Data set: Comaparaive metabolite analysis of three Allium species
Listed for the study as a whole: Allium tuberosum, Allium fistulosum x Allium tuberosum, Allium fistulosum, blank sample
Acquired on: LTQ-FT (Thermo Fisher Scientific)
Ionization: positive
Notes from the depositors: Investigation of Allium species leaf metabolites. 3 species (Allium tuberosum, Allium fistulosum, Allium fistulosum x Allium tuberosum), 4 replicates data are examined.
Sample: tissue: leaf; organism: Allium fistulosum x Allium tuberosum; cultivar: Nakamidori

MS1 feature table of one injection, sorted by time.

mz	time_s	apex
776.527	2790	6.6e4
309.999	2790	4.4e4
784.537	2790	1.6e4
783.594	2792	9.7e4
1094.864	2792	6.7e4
691.446	2792	3.6e4
853.478	2792	2.6e4
784.551	2792	1.7e4
1132.748	2793	9.7e4
643.213	2793	2.2e4
717.233	2793	1.8e4
888.538	2795	2.2e4
1102.670	2795	1.7e4
674.443	2797	6.4e4
380.028	2797	3.4e4
954.647	2797	1.8e4
540.605	2798	1.9e4
489.276	2798	1.8e4
381.037	2800	5.0e4
938.624	2800	2.4e4
583.417	2802	7.8e4
565.406	2802	3.1e4
712.459	2802	1.8e4
601.428	2803	8.6e4
618.431	2803	3.0e4
371.102	2803	2.4e4
776.514	2803	2.0e4
1312.631	2803	1.9e4
311.995	2803	1.7e4
463.110	2805	1.3e4
391.110	2807	9.4e4
309.998	2807	4.5e4
382.030	2807	3.8e4
390.108	2807	2.5e4
488.265	2807	1.5e4
700.458	2808	2.1e4
811.405	2808	1.9e4
480.284	2808	1.6e4
389.117	2810	4.5e4
1007.650	2810	3.9e4
538.141	2810	1.3e4
807.531	2812	1.8e4
818.418	2812	1.4e4
236.185	2813	8.6e4
754.558	2813	6.0e4
524.373	2813	1.4e4
592.504	2817	5.1e4
496.761	2817	1.8e4
946.080	2817	1.5e4
953.564	2818	1.5e4
915.609	2820	8.1e4
378.029	2820	5.4e4
310.311	2820	3.2e4
380.038	2820	2.4e4
554.169	2820	2.1e4
853.480	2820	1.5e4
376.028	2822	1.4e4
381.036	2824	5.1e4
915.585	2824	1.5e4
812.425	2825	2.2e4
466.132	2825	1.6e4
694.469	2827	3.0e4
591.490	2827	1.9e4
593.508	2827	1.3e4
565.406	2828	5.7e4
933.639	2828	2.6e4
652.421	2828	2.3e4
1071.573	2828	1.8e4
758.557	2830	2.6e4
634.411	2830	2.2e4
810.372	2830	1.5e4
465.129	2832	9.2e4
568.194	2832	5.7e4
371.102	2832	2.9e4
628.209	2832	2.2e4
758.589	2832	2.0e4
464.125	2832	1.9e4
879.058	2832	1.7e4
811.406	2833	3.2e4
594.158	2833	1.9e4
464.143	2833	1.5e4
481.158	2833	1.4e4
932.636	2835	5.4e4
540.147	2835	1.4e4
810.438	2836	3.1e4
717.232	2836	1.9e4
237.188	2836	1.8e4
310.311	2836	1.6e4
389.113	2837	3.9e4
554.186	2837	1.8e4
463.125	2839	6.7e4
460.416	2839	3.0e4
815.217	2839	1.5e4
739.514	2840	3.3e4
609.241	2840	1.4e4
315.094	2840	1.3e4
704.489	2843	7.2e4
613.495	2843	2.1e4
1159.757	2843	1.5e4
662.442	2845	8.6e4
810.386	2845	2.2e4
810.876	2845	2.2e4
464.124	2845	1.6e4
757.577	2845	1.6e4
728.525	2845	1.4e4
753.539	2845	1.3e4
537.160	2848	1.8e4
796.552	2848	1.8e4
715.513	2849	1.6e4
460.416	2851	2.8e4
628.211	2851	1.7e4
740.509	2851	1.7e4
738.494	2851	1.4e4
610.296	2852	3.1e4
298.275	2852	2.4e4
810.373	2852	2.0e4
280.249	2852	1.9e4
788.548	2852	1.7e4
539.139	2852	1.4e4
783.546	2854	6.4e4
782.627	2854	1.6e4
345.283	2854	1.5e4
754.542	2855	3.1e4
810.339	2855	1.4e4
599.401	2856	1.6e4
810.889	2856	1.6e4
465.135	2858	1.9e4
687.188	2858	1.7e4
480.159	2859	5.7e4
741.530	2861	3.2e4
810.940	2861	2.5e4
463.126	2862	6.7e4
537.143	2862	4.1e4
541.283	2862	4.1e4
554.169	2862	3.3e4
635.433	2862	2.8e4
636.427	2862	2.1e4
389.113	2864	3.3e4
266.233	2864	1.9e4
519.132	2864	1.7e4
784.548	2864	1.3e4
599.412	2865	5.5e4
621.273	2865	3.7e4
958.655	2865	2.4e4
796.553	2865	2.3e4
755.545	2865	1.8e4
611.159	2865	1.8e4
864.272	2865	1.4e4
280.249	2866	1.6e4
636.437	2866	1.5e4
609.293	2868	1.0e5
779.571	2868	2.3e4
738.511	2869	7.1e4
617.423	2869	3.9e4
460.416	2869	2.8e4
464.125	2869	2.1e4
600.421	2869	2.0e4
701.401	2869	1.6e4
481.158	2869	1.5e4
818.417	2871	2.1e4
311.996	2871	1.7e4
942.631	2871	1.4e4
810.874	2871	1.4e4
617.516	2872	3.3e4
601.448	2872	2.4e4
603.434	2874	5.1e4
382.030	2875	3.3e4
371.102	2875	2.6e4
1110.631	2875	2.2e4
628.209	2875	1.6e4
756.488	2875	1.3e4
810.889	2878	2.0e4
376.044	2881	6.1e4
381.036	2881	5.3e4
583.417	2881	3.8e4
714.510	2881	3.0e4
716.526	2881	2.4e4
376.049	2881	1.5e4
1391.794	2881	1.4e4
1140.624	2882	3.6e4
810.940	2882	2.5e4
376.028	2882	1.7e4
470.359	2882	1.7e4
593.149	2882	1.4e4
540.606	2884	2.1e4
740.527	2885	6.8e4
758.560	2885	5.6e4
541.284	2885	3.4e4
738.494	2885	1.4e4
378.029	2886	4.5e4
610.296	2886	3.1e4
609.314	2886	1.7e4
1495.671	2886	1.4e4
611.277	2886	1.4e4
758.589	2888	1.8e4
463.138	2889	4.4e4
465.136	2889	1.5e4
705.424	2892	5.7e4
686.190	2892	2.1e4
1123.721	2892	1.9e4
